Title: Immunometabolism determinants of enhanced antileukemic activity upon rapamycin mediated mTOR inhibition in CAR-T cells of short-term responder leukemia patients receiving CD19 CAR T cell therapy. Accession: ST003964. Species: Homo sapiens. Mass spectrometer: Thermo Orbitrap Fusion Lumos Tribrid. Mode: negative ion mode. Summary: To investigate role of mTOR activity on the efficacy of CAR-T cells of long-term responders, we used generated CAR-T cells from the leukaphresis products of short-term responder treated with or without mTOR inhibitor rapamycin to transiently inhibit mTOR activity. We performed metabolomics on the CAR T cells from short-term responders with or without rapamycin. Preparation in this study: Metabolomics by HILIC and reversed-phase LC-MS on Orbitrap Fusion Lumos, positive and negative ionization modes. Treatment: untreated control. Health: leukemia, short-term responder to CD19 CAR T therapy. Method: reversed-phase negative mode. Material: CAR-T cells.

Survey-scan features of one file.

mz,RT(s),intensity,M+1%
1285.2473,66,2.6e5,140
1096.7580,66,7.2e5,-
990.8888,66,6.6e5,-
416.8836,66,6.4e5,-
1122.7654,66,6.0e5,-
795.4143,66,4.9e5,-
1024.8823,66,4.9e5,-
1164.7457,66,4.1e5,-
554.8570,66,4.0e5,-
919.3040,66,3.8e5,-
840.7815,66,3.7e5,-
704.8081,66,3.7e5,-
772.7947,66,3.6e5,-
885.3099,66,3.5e5,106
851.3167,66,3.2e5,149
908.7679,66,3.1e5,-
749.3357,66,3.0e5,-
486.8695,66,2.7e5,-
1068.9151,67,7.0e5,-
812.9389,67,3.8e5,-
348.8958,67,3.2e5,-
168.0279,68,4.5e5,-
131.0462,69,4.4e5,-
132.9236,69,3.5e5,-
634.7642,69,6.8e5,-
598.7876,69,6.5e5,-
474.7867,69,6.4e5,-
572.7636,69,6.3e5,-
417.0068,69,6.1e5,-
672.9640,69,5.7e5,-
142.9752,69,5.5e5,-
516.8024,69,5.4e5,-
476.7840,69,4.9e5,-
512.7605,69,4.7e5,-
271.0040,69,4.7e5,-
345.9455,69,4.7e5,-
359.8838,69,4.5e5,-
718.7459,69,4.4e5,-
527.9045,69,4.3e5,-
353.0089,69,3.7e5,-
